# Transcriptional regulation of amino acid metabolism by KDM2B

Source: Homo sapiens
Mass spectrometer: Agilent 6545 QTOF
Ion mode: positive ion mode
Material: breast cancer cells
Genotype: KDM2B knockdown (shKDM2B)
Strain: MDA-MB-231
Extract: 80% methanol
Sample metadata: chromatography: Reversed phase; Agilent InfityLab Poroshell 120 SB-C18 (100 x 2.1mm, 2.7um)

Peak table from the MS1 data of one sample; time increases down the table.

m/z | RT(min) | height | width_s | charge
148.075 | 3.92 | 2.0e5 | 4 | -
534.189 | 3.92 | 1.9e5 | 4 | -
353.147 | 3.92 | 1.5e5 | 3 | -
369.112 | 3.92 | 1.4e5 | 4 | -
585.131 | 3.92 | 1.4e5 | 5 | -
144.065 | 3.93 | 9.1e5 | 5 | -
211.144 | 3.93 | 5.0e5 | 6 | -
293.116 | 3.93 | 3.4e5 | 5 | -
311.008 | 3.93 | 1.9e5 | 6 | -
247.634 | 3.93 | 1.9e5 | 4 | -
191.146 | 3.95 | 2.2e5 | 189 | -
584.394 | 3.95 | 1.9e5 | 5 | -
180.101 | 3.95 | 1.8e5 | 25 | -
143.070 | 3.95 | 1.7e5 | 13 | -
155.106 | 3.95 | 1.7e5 | 116 | -
237.086 | 3.96 | 1.3e6 | 4 | 1
161.981 | 3.96 | 3.7e5 | 241 | -
122.096 | 3.97 | 1.0e6 | 80 | -
491.143 | 3.97 | 2.8e5 | 4 | -
125.060 | 3.97 | 2.0e5 | 3 | -
138.091 | 3.97 | 1.9e5 | 7 | -
206.138 | 3.98 | 1.5e5 | 3 | -
246.144 | 3.99 | 2.1e5 | 4 | -
243.097 | 4.04 | 1.8e5 | 4 | -
203.139 | 4.04 | 1.3e5 | 4 | -
250.093 | 4.05 | 1.2e6 | 4 | 1
120.981 | 4.05 | 2.2e5 | 34 | -
260.160 | 4.05 | 1.6e5 | 4 | -
102.970 | 4.06 | 3.1e5 | 65 | -
265.121 | 4.08 | 5.0e5 | 4 | 1
211.107 | 4.08 | 4.2e5 | 4 | 1
232.154 | 4.09 | 9.2e5 | 4 | 1
152.070 | 4.10 | 1.9e5 | 34 | -
434.123 | 4.11 | 8.3e5 | 5 | 1
376.170 | 4.12 | 2.3e5 | 4 | -
472.240 | 4.12 | 1.6e5 | 4 | 1
272.091 | 4.12 | 1.4e5 | 4 | 2
263.096 | 4.14 | 9.9e5 | 4 | -
376.567 | 4.14 | 8.5e5 | 5 | 3
221.091 | 4.14 | 4.8e5 | 11 | -
206.102 | 4.14 | 3.3e5 | 6 | 1
234.133 | 4.14 | 2.6e5 | 7 | -
564.348 | 4.14 | 2.6e5 | 6 | 2
114.066 | 4.17 | 4.5e5 | 108 | -
332.181 | 4.17 | 3.5e5 | 4 | 1
310.128 | 4.17 | 2.9e5 | 7 | -
370.166 | 4.18 | 1.4e5 | 4 | 2
295.128 | 4.20 | 4.5e5 | 4 | 1
187.008 | 4.20 | 2.8e5 | 120 | -
192.086 | 4.23 | 2.2e5 | 5 | -
311.123 | 4.23 | 1.9e5 | 4 | -
281.149 | 4.24 | 1.3e6 | 4 | 1
261.144 | 4.24 | 2.7e5 | 4 | -
348.176 | 4.24 | 1.5e5 | 5 | 1
227.102 | 4.27 | 2.0e5 | 4 | -
439.181 | 4.28 | 6.2e5 | 4 | 1
247.128 | 4.29 | 8.3e5 | 4 | -
160.097 | 4.29 | 3.2e5 | 4 | -
251.077 | 4.29 | 2.7e5 | 4 | -
162.991 | 4.33 | 2.4e5 | 346 | -
134.996 | 4.34 | 8.7e5 | 386 | -
260.160 | 4.34 | 7.2e5 | 4 | 1
357.111 | 4.35 | 1.7e5 | 4 | 1
134.081 | 4.35 | 1.5e5 | 4 | -
370.098 | 4.36 | 1.7e5 | 4 | 2
354.078 | 4.39 | 2.3e5 | 4 | 1
483.121 | 4.40 | 4.8e5 | 4 | 1
352.695 | 4.41 | 4.5e5 | 4 | 2
434.123 | 4.42 | 2.0e5 | 4 | 1
254.069 | 4.44 | 2.8e5 | 4 | -
234.133 | 4.44 | 1.4e5 | 14 | -
223.107 | 4.45 | 2.8e5 | 4 | -
276.101 | 4.46 | 1.6e5 | 3 | 2
310.088 | 4.46 | 1.4e5 | 4 | -
260.160 | 4.47 | 3.0e5 | 3 | -
189.123 | 4.51 | 8.1e5 | 5 | -
290.175 | 4.52 | 7.9e5 | 6 | -
322.042 | 4.52 | 1.7e5 | 4 | -
367.187 | 4.52 | 1.6e5 | 5 | 1
260.129 | 4.52 | 1.4e5 | 3 | -
224.127 | 4.52 | 1.4e5 | 42 | -
319.034 | 4.53 | 1.2e6 | 4 | -
184.097 | 4.53 | 6.8e5 | 4 | -
461.211 | 4.53 | 6.1e5 | 3 | 1
245.118 | 4.53 | 5.7e5 | 6 | -
320.043 | 4.53 | 4.2e5 | 4 | -
492.140 | 4.53 | 4.0e5 | 4 | -
90.055 | 4.53 | 3.6e5 | 3 | -
307.185 | 4.53 | 3.1e5 | 4 | -
304.070 | 4.53 | 2.8e5 | 4 | -
309.005 | 4.53 | 2.5e5 | 4 | -
305.055 | 4.53 | 2.3e5 | 4 | -
473.210 | 4.53 | 2.1e5 | 3 | -
258.073 | 4.53 | 2.1e5 | 4 | -
518.268 | 4.53 | 1.9e5 | 3 | -
439.228 | 4.53 | 1.6e5 | 3 | -
276.075 | 4.53 | 1.4e5 | 4 | -
335.178 | 4.55 | 1.5e5 | 3 | 1
346.159 | 4.55 | 1.4e5 | 4 | 1
273.638 | 4.57 | 2.2e5 | 4 | -
